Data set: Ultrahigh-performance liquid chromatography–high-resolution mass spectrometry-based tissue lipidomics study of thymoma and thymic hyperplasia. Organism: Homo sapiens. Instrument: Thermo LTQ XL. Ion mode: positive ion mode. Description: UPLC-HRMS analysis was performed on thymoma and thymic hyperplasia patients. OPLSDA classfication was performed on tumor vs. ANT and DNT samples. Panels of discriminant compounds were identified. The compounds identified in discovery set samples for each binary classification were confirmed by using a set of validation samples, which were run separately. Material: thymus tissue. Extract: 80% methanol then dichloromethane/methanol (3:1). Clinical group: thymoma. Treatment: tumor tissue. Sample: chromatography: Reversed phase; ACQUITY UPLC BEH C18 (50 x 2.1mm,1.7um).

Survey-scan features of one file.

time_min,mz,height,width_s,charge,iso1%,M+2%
0.90,516.248,2.1e4,4,-,-,-
0.90,688.518,1.7e4,6,-,-,-
0.90,1039.666,1.5e4,8,-,-,-
0.90,1025.585,1.5e4,4,-,-,-
0.90,732.542,1.3e4,4,-,-,-
0.91,997.622,1.2e5,4,1,49,-
0.91,1055.606,1.2e5,6,1,49,-
0.91,550.287,5.2e4,5,-,-,-
0.91,466.291,5.1e4,5,-,-,-
0.91,1073.652,4.7e4,6,1,65,-
0.91,600.465,3.8e4,4,-,-,-
0.91,368.351,3.3e4,4,-,-,-
0.91,610.324,2.7e4,4,-,-,-
0.91,147.076,2.3e4,4,-,-,-
0.91,621.394,2.2e4,4,-,-,-
0.91,554.322,2.2e4,5,-,-,-
0.91,584.308,2.1e4,4,-,-,-
0.91,476.372,2.1e4,4,-,-,-
0.91,480.156,2.0e4,4,-,-,-
0.91,198.687,1.5e4,16,-,-,-
0.91,510.295,1.3e4,5,-,-,-
0.93,1023.637,1.2e5,4,1,49,-
0.93,556.439,4.5e4,6,-,-,-
0.93,1049.649,3.4e4,8,1,59,-
0.93,533.340,2.6e4,4,-,-,-
0.93,577.368,2.6e4,5,1,41,-
0.93,198.684,2.1e4,11,-,-,-
0.93,1041.684,1.7e4,4,-,-,-
0.93,973.621,1.7e4,7,-,-,-
0.93,955.573,1.4e4,11,-,-,-
0.94,512.414,5.2e4,5,1,34,-
0.94,286.310,4.6e4,8,-,-,-
0.94,1034.626,3.3e4,4,-,-,-
0.94,1067.697,2.5e4,4,-,-,-
0.94,522.314,2.4e4,4,-,-,-
0.94,1101.683,2.1e4,4,1,81,-
0.96,452.372,1.0e5,5,1,22,-
0.96,568.277,5.7e4,5,1,34,-
0.96,552.303,5.5e4,6,1,26,-
0.96,468.388,5.2e4,7,1,23,90
0.96,1007.607,5.0e4,7,1,50,-
0.96,531.313,4.9e4,10,-,-,-
0.96,999.636,3.5e4,6,1,62,-
0.96,489.317,2.2e4,5,-,-,-
0.96,454.302,1.9e4,4,-,-,-
0.96,132.582,1.9e4,5,-,-,-
0.96,512.310,1.8e4,7,1,54,-
0.96,554.355,1.8e4,4,-,-,-
0.96,198.674,1.3e4,17,-,-,-
0.96,130.590,1.3e4,7,-,-,-
0.97,1017.684,9.5e4,5,1,45,20
0.97,983.606,8.2e4,4,1,52,-
0.97,518.320,8.2e4,7,1,17,-
0.97,424.362,4.2e4,4,-,-,-
0.97,497.324,3.9e4,6,-,-,-
0.97,478.327,3.0e4,6,1,49,-
0.97,124.086,2.8e4,6,-,-,-
0.97,478.321,2.5e4,5,-,-,-
0.97,949.621,2.2e4,6,-,-,-
0.97,429.242,1.7e4,5,-,-,-
0.97,570.456,1.6e4,6,-,-,-
0.97,614.480,1.5e4,4,-,-,-
0.97,339.286,1.4e4,6,-,-,-
0.97,278.248,1.3e4,6,-,-,-
0.97,505.345,1.3e4,4,-,-,-
0.99,1001.653,1.1e5,5,1,57,22
0.99,560.309,8.5e4,6,1,20,-
0.99,530.347,7.2e4,6,-,-,-
0.99,496.365,5.6e4,6,1,33,-
0.99,1043.699,3.3e4,4,1,66,-
0.99,530.359,3.0e4,6,-,-,-
0.99,478.388,2.0e4,5,-,-,-
0.99,445.290,1.5e4,4,-,-,-
1.00,121.122,1.0e5,47,-,-,-
1.00,933.590,5.0e4,5,1,54,-
1.00,380.335,3.6e4,5,1,19,-
1.00,526.430,2.4e4,4,-,-,-
1.00,326.304,1.9e4,4,-,-,-
1.00,120.078,1.9e4,6,-,-,-
1.00,339.289,1.8e4,4,-,-,-
1.00,383.325,1.6e4,7,-,-,-
1.00,401.265,1.5e4,4,-,-,-
1.00,387.320,1.4e4,5,-,-,-
1.02,409.341,6.8e4,5,1,22,-
1.02,556.337,6.8e4,5,1,27,-
1.02,981.589,6.4e4,8,1,62,-
1.02,518.263,5.6e4,6,1,20,-
1.02,534.449,4.7e4,5,1,35,-
1.02,985.623,2.5e4,5,1,48,-
1.02,531.273,1.9e4,9,1,30,-
1.02,550.269,1.4e4,7,-,-,-
1.02,254.247,1.3e4,5,-,-,-
1.02,389.291,1.2e4,7,-,-,-
1.03,326.377,8.2e4,5,1,16,-
1.03,336.310,6.0e4,5,-,-,-
1.03,369.310,5.7e4,6,1,14,-
1.03,282.279,3.3e4,7,-,-,-
1.03,482.402,3.3e4,5,-,-,-
1.03,128.070,2.6e4,5,-,-,-
1.03,533.428,1.7e4,5,1,37,-
